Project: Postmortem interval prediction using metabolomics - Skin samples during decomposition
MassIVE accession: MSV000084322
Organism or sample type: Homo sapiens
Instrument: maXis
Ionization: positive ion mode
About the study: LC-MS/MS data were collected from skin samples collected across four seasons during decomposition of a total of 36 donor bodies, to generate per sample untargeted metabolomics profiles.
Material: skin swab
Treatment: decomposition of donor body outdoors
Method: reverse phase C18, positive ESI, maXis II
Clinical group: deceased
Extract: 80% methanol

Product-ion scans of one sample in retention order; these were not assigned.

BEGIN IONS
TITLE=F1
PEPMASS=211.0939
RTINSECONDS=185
89.062 2
98.984 6
104.855 1
105.011 1
105.035 10
109.059 2
109.100 2
120.092 1
125.990 2
127.070 2
135.088 2
135.108 2
141.040 2
149.031 2
149.059 16
152.099 1
154.111 1
157.007 1
163.076 2
165.161 1
169.861 1
193.069 1
193.164 4
195.146 2
201.000 1
208.797 1
209.214 1
211.094 100
END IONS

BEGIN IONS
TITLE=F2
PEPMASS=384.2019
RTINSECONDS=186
107.053 63
109.104 50
126.069 39
134.853 36
135.058 46
137.097 38
145.946 34
166.984 44
183.110 33
183.202 29
185.107 50
193.047 48
206.118 59
207.101 29
211.103 30
221.095 38
230.993 57
234.116 44
258.213 32
263.024 37
265.154 51
305.121 37
313.095 33
322.035 30
365.205 47
367.184 30
382.196 100
382.234 58
END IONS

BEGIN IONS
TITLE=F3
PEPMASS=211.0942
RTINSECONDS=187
97.068 11
99.041 12
105.032 28
106.999 3
126.057 13
135.115 14
137.060 12
138.030 19
148.881 9
148.967 11
149.056 57
150.063 17
154.097 11
154.140 9
175.049 15
175.159 5
190.959 16
193.082 20
193.123 9
193.152 15
193.176 9
211.092 100
END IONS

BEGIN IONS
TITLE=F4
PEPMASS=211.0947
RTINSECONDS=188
95.086 18
105.013 15
105.037 44
125.062 18
149.046 61
149.063 100
150.042 14
150.062 28
151.113 20
175.111 39
182.122 12
189.113 12
192.085 3
193.087 13
195.122 14
204.982 6
211.094 76
END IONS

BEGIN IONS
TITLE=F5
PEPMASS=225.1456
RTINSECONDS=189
107.084 5
123.082 4
137.052 4
147.109 4
165.070 3
165.128 6
172.920 4
175.064 3
176.074 4
177.067 6
189.128 3
199.178 3
200.988 3
201.970 4
207.137 11
209.119 5
209.161 7
225.143 100
END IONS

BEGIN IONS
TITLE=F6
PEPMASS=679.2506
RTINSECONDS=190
289.080 3
315.139 3
315.159 4
335.172 8
337.008 4
337.104 60
338.054 3
338.112 13
351.160 4
363.170 4
365.134 100
366.137 24
367.173 4
367.198 4
END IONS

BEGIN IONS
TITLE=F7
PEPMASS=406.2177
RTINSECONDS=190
105.035 45
145.083 64
167.042 73
167.071 70
175.074 52
177.082 83
181.029 100
181.081 78
202.155 85
209.009 59
233.084 82
235.085 76
238.085 52
247.063 66
250.119 84
251.126 97
261.032 52
276.160 49
301.150 56
304.011 60
307.156 50
333.117 73
335.110 88
339.221 90
357.230 58
368.167 55
383.112 47
391.213 58
END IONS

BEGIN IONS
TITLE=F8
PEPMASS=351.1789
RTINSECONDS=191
95.085 5
107.048 8
149.096 6
166.072 4
167.057 4
180.076 5
187.139 4
199.111 5
217.121 3
231.127 4
233.113 4
235.061 3
247.065 3
247.176 5
249.131 4
265.138 4
266.078 4
274.997 3
283.161 5
292.158 4
295.184 4
296.223 3
307.101 4
311.019 4
333.165 9
349.150 19
349.214 8
351.176 100
END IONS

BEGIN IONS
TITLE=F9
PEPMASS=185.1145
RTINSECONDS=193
102.048 6
105.029 8
123.100 9
153.014 7
153.055 10
157.131 8
158.140 7
166.081 7
167.111 5
167.126 10
167.147 13
181.024 8
181.044 6
185.113 100
END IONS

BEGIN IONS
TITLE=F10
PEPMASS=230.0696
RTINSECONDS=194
105.033 100
106.037 21
106.054 6
107.036 4
145.003 4
145.018 5
149.058 23
150.063 36
151.065 12
160.992 41
163.030 19
177.131 4
179.000 36
181.042 12
196.975 5
197.009 37
198.022 9
207.046 13
211.082 5
211.107 4
212.100 18
213.109 4
214.108 5
215.017 45
216.033 4
217.060 7
220.031 5
225.059 9
END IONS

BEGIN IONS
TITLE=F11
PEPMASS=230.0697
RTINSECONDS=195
105.034 100
106.036 10
107.085 10
136.979 5
145.020 5
147.083 4
149.056 11
149.996 5
150.060 15
151.046 5
160.967 5
160.989 25
161.994 5
163.009 5
163.026 7
178.979 7
179.001 14
197.009 19
198.002 5
203.076 5
211.066 5
211.097 7
212.102 14
213.105 7
214.022 5
215.021 40
216.025 10
225.063 18
END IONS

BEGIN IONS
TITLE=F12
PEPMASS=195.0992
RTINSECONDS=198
91.044 6
137.011 4
137.097 5
172.947 5
176.082 4
177.083 7
177.124 10
195.098 100
END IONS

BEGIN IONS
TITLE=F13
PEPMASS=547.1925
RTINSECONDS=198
233.079 18
337.104 100
338.102 19
END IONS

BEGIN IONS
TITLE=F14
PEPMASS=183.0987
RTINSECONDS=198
101.047 15
124.073 10
137.131 5
139.110 13
141.959 8
147.110 10
156.111 10
156.137 11
159.937 9
159.968 19
162.131 7
165.097 19
165.120 6
179.961 8
183.100 100
END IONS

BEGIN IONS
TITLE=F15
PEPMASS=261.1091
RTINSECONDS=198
93.064 12
109.103 11
123.073 12
123.118 11
133.107 8
153.122 10
181.128 19
187.134 15
188.137 3
201.110 6
206.063 8
214.082 8
227.134 3
239.072 8
241.027 7
241.042 7
243.160 30
243.766 4
245.141 8
255.127 7
261.113 100
END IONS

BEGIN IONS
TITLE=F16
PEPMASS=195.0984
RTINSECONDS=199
137.101 7
173.083 7
195.096 100
END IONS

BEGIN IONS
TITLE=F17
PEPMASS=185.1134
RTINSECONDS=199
84.120 6
96.087 6
109.100 5
136.990 8
141.057 6
145.094 8
160.965 7
162.100 4
163.110 4
163.180 3
167.101 6
185.116 100
END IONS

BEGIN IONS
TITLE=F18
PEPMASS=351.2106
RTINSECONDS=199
89.057 2
113.060 2
135.071 3
153.080 4
163.076 3
165.089 3
165.138 4
167.044 2
169.057 3
175.108 3
194.096 2
197.135 3
207.134 2
213.060 3
223.115 3
234.108 2
235.097 3
236.106 2
243.053 3
249.151 2
255.149 3
305.107 2
332.165 3
333.180 7
333.211 3
349.160 13
349.200 10
351.214 100
END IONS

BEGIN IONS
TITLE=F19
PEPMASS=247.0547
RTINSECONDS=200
109.094 19
124.993 18
149.060 25
155.101 25
171.096 17
187.054 22
201.057 13
208.098 11
211.075 27
211.168 13
227.130 15
229.021 16
229.097 14
230.069 10
247.054 100
END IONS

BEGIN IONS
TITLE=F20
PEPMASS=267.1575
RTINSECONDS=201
97.065 8
99.050 4
127.115 5
129.058 7
147.112 5
151.019 6
154.057 4
161.019 2
180.082 4
185.120 2
187.115 2
189.065 9
203.024 4
209.117 7
219.087 3
223.173 4
229.095 6
231.134 5
233.142 5
245.039 8
249.108 16
249.138 4
250.040 9
251.189 6
262.079 7
265.144 5
267.155 100
END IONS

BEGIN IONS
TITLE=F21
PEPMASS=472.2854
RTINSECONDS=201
91.067 19
133.083 23
161.139 15
181.046 14
221.098 17
233.029 18
233.078 100
234.071 19
234.093 15
235.097 18
249.139 38
259.092 16
261.050 20
261.113 92
263.093 62
263.131 32
264.087 22
265.142 27
270.053 16
281.120 16
287.170 16
315.145 25
338.176 14
354.110 15
361.165 14
402.152 14
414.141 15
470.192 14
END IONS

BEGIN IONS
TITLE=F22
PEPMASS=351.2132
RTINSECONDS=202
137.064 2
140.077 2
177.118 2
183.104 2
184.107 2
191.065 2
206.982 2
207.125 3
212.989 2
225.099 2
235.057 4
235.093 17
239.106 2
251.120 2
277.105 5
278.116 2
279.134 2
289.138 3
293.142 9
294.142 3
301.072 2
307.025 2
307.134 3
322.125 2
333.191 6
349.147 9
349.190 5
351.210 100
END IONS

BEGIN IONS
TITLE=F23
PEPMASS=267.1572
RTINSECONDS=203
98.100 4
99.046 4
105.024 4
107.089 5
157.996 6
161.059 5
163.072 4
167.110 6
174.104 5
189.166 5
192.119 3
194.106 4
195.122 5
197.006 4
198.101 6
200.051 6
215.016 3
224.101 5
231.090 3
233.056 4
243.040 5
249.108 18
251.124 6
251.170 4
265.118 5
265.159 6
265.254 6
267.153 100
END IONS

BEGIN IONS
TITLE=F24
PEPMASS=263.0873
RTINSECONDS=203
97.100 81
98.104 70
111.044 69
167.128 46
186.053 83
204.043 69
205.082 74
208.072 91
209.022 93
214.992 59
221.140 86
227.120 47
231.062 36
231.094 50
241.109 51
245.129 44
245.160 66
247.098 93
261.116 100
END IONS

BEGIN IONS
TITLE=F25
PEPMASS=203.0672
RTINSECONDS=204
102.061 11
105.036 16
129.058 13
143.109 3
147.065 18
151.037 15
155.043 8
163.005 14
178.969 10
179.002 18
184.096 7
198.072 13
203.071 100
END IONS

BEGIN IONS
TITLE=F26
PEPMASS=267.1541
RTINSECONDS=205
91.045 7
109.028 11
109.097 11
111.080 5
151.077 8
165.113 8
166.055 7
167.100 14
176.074 14
178.094 8
179.070 7
179.109 13
191.111 5
200.064 6
209.081 10
210.088 5
221.041 8
221.092 10
223.112 10
231.105 6
233.032 9
239.135 8
249.148 4
251.132 9
257.092 5
257.251 6
265.092 6
267.155 100
END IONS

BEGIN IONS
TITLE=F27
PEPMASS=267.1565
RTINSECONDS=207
85.102 4
134.091 4
145.032 6
145.092 3
153.039 3
162.029 3
162.106 7
163.046 4
173.099 4
178.093 4
181.127 4
189.078 4
191.144 6
198.096 4
201.045 4
215.169 6
226.054 5
230.071 7
231.131 5
236.166 4
237.117 5
245.047 4
247.142 6
247.235 5
248.115 3
249.142 9
265.106 4
267.154 100
END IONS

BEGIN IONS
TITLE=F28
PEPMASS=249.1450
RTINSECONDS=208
101.077 4
109.091 7
113.056 6
116.062 5
127.112 5
137.087 8
152.070 6
163.110 5
173.118 5
187.095 13
191.198 3
195.071 7
195.102 7
205.090 5
241.020 5
249.145 100
END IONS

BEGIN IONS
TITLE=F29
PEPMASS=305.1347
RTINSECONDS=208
147.075 4
164.077 2
167.146 3
171.014 3
174.050 4
178.092 5
179.106 4
180.016 3
197.032 4
197.121 3
198.100 3
203.139 3
207.025 3
209.052 4
246.072 4
250.172 3
253.091 5
263.070 3
266.118 4
267.194 2
269.045 4
275.229 3
283.008 3
283.052 4
289.038 3
289.270 3
303.120 6
305.137 100
END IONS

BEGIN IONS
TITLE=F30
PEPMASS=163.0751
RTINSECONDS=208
89.060 45
105.008 61
105.033 100
106.990 47
END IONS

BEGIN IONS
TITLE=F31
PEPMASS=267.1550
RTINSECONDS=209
111.082 4
138.055 6
157.103 3
163.070 4
164.119 4
173.089 5
173.132 4
174.993 2
176.997 5
177.066 5
178.109 5
193.078 4
202.131 3
233.164 1
235.102 5
237.144 2
243.020 3
247.093 4
249.040 3
249.136 4
249.157 2
250.161 3
251.118 2
267.158 100
END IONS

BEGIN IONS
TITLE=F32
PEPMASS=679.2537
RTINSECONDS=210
85.025 3
123.087 4
161.094 3
181.052 3
237.116 4
243.142 4
269.113 3
335.180 14
337.103 39
338.106 13
339.076 5
363.161 3
363.193 8
365.135 100
365.185 9
366.136 35
367.139 6
367.175 4
367.204 10
397.216 4
621.281 3
END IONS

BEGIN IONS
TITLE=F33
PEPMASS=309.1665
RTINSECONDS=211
93.073 9
99.048 7
101.063 8
108.073 8
109.105 12
110.073 6
135.084 6
144.099 6
163.052 7
165.084 6
191.063 6
194.084 12
211.138 8
221.102 6
235.086 6
243.044 6
257.120 9
257.203 8
267.142 5
275.201 6
286.040 5
292.156 6
294.163 6
307.078 5
307.107 8
307.155 9
307.193 7
309.170 100
END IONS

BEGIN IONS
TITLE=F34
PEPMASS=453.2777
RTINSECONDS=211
124.052 8
179.070 7
183.054 7
195.097 9
201.013 8
215.016 8
220.757 9
225.147 9
233.077 11
233.100 7
257.153 7
261.043 7
282.015 7
289.143 11
299.033 9
327.119 10
333.195 7
335.146 12
346.157 7
367.119 7
391.217 8
408.207 7
419.261 7
437.217 8
438.170 8
451.236 47
451.272 50
453.276 100
END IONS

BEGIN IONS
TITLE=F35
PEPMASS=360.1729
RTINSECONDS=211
85.032 13
98.048 10
99.044 15
105.029 22
110.035 13
113.102 25
123.115 16
135.083 13
149.057 10
162.929 14
163.044 25
163.075 100
164.052 15
179.031 16
185.104 10
191.129 15
235.054 9
241.087 13
245.046 11
263.133 10
265.147 10
282.182 10
283.157 10
286.169 22
307.190 9
313.206 13
325.175 12
341.280 13
END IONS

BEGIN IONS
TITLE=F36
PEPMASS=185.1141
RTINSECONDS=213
98.976 4
113.968 7
121.106 6
149.086 4
154.067 6
160.071 1
163.117 29
167.095 8
181.119 11
185.112 100
END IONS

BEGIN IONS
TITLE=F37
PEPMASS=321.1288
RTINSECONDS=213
109.062 12
123.043 15
123.077 12
125.094 10
127.083 10
139.119 11
149.063 14
161.101 12
166.066 10
176.078 12
187.106 8
188.114 7
199.149 7
213.027 7
222.019 8
232.062 9
235.115 11
263.140 9
267.151 11
279.228 10
287.068 11
294.965 9
303.136 7
303.168 9
305.166 13
319.174 10
319.216 16
321.132 100
END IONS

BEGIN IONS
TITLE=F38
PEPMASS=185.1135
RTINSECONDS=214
85.028 5
121.100 5
125.085 4
160.981 3
161.061 3
162.854 4
163.116 22
167.072 7
167.097 7
169.090 4
181.098 8
181.122 13
185.113 100
END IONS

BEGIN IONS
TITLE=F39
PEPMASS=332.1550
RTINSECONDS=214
85.106 11
97.104 9
105.033 11
113.089 8
127.114 8
143.057 9
149.010 9
149.058 100
149.134 7
150.066 26
153.121 9
167.075 10
167.111 22
171.075 8
179.085 10
187.076 14
197.054 7
207.098 7
208.134 11
215.130 8
227.063 8
253.062 10
254.122 9
279.189 14
294.226 9
295.181 14
313.113 9
313.165 23
END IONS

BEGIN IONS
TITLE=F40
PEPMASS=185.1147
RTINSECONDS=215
99.064 3
105.070 7
121.099 10
153.052 10
157.079 12
160.947 6
163.089 8
163.112 17
166.092 17
167.089 9
180.822 12
181.129 5
185.114 100
END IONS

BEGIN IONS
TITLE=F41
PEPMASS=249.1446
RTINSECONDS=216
107.040 86
137.093 98
178.016 58
189.020 40
204.133 46
214.074 69
215.012 55
227.060 35
229.058 51
239.091 100
END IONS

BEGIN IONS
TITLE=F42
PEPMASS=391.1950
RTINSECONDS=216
169.124 38
181.080 43
182.085 47
186.915 55
193.052 50
193.128 43
195.105 40
207.138 38
227.128 44
231.113 39
233.052 40
233.080 100
234.117 50
245.121 42
245.142 69
247.082 36
249.149 37
253.088 42
263.178 36
275.056 79
275.202 36
328.192 36
333.170 41
337.207 40
371.208 42
373.202 40
389.156 74
389.258 78
END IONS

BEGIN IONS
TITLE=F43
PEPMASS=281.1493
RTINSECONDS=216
93.060 57
129.032 61
129.052 52
139.150 64
143.081 49
143.097 78
147.041 61
157.116 52
175.112 54
183.188 60
185.147 54
199.067 56
207.056 54
209.115 64
211.027 73
211.054 55
213.187 85
218.022 75
221.103 94
238.090 49
239.162 51
245.153 57
245.213 64
261.139 52
263.241 100
264.842 53
275.072 76
279.182 67
END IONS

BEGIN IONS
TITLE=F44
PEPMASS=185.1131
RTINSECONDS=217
99.069 7
121.068 6
124.050 3
143.923 5
153.087 8
161.099 6
163.113 18
167.111 2
169.085 7
169.106 4
170.061 6
181.104 7
185.115 100
END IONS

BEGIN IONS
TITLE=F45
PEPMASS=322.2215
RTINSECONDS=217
101.039 16
111.027 17
111.049 41
129.054 52
130.052 30
147.071 17
151.071 19
183.105 22
201.105 22
215.139 52
216.105 19
216.139 17
219.060 24
233.135 83
234.124 17
234.148 18
241.008 19
263.159 20
273.120 21
287.148 21
287.177 80
288.171 23
299.062 19
300.035 25
305.183 100
306.192 17
307.200 18
316.029 20
END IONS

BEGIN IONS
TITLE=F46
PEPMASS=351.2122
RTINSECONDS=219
111.025 3
135.116 4
159.063 2
167.065 3
167.102 4
185.123 3
207.074 4
211.135 3
213.094 3
213.113 3
222.058 2
225.102 3
265.135 2
275.126 2
285.055 3
287.148 3
292.151 4
313.205 2
329.324 3
331.158 2
333.078 3
333.299 3
335.150 6
335.183 3
346.656 3
349.083 4
349.189 30
351.210 100
END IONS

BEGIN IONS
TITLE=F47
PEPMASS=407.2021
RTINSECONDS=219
109.102 15
123.041 13
158.990 14
169.048 14
174.977 12
187.112 16
205.083 12
216.104 14
225.118 15
233.080 21
233.112 16
244.060 12
251.122 42
252.129 16
263.169 13
267.054 15
273.141 14
309.209 13
339.187 17
349.178 20
367.216 14
371.150 12
391.052 13
391.227 12
405.161 24
405.190 18
405.228 26
407.207 100
END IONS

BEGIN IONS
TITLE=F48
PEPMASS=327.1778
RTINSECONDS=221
115.074 39
149.040 39
155.094 56
163.073 62
165.041 66
169.122 34
183.099 52
213.144 38
221.084 38
223.125 36
229.100 100
240.081 39
241.022 35
244.124 49
247.128 44
249.141 44
256.105 54
257.063 45
268.158 35
275.182 36
284.091 43
285.067 42
293.172 48
293.215 66
309.212 41
317.130 43
325.140 66
325.194 68
END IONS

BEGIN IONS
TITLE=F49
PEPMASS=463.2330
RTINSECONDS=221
156.014 72
156.112 50
159.085 61
169.046 67
173.063 52
177.057 100
177.115 70
180.084 51
205.085 50
209.157 59
217.081 86
217.114 48
222.118 62
225.069 63
234.086 56
241.092 58
243.162 49
289.056 54
293.169 49
332.020 48
367.186 59
394.204 67
405.178 54
426.276 49
443.233 59
447.262 79
448.260 63
461.185 94
END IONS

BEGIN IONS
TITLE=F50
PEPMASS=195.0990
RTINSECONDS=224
105.072 12
133.095 3
135.047 10
168.996 12
176.078 18
177.131 14
178.025 10
195.099 100
END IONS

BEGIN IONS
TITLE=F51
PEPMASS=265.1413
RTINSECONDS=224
101.053 12
107.047 12
123.048 9
127.095 11
133.031 11
181.011 9
185.190 10
194.082 12
207.142 12
213.037 10
219.057 8
221.103 16
233.045 5
238.928 12
239.015 9
247.157 10
247.238 11
249.159 2
265.139 100
END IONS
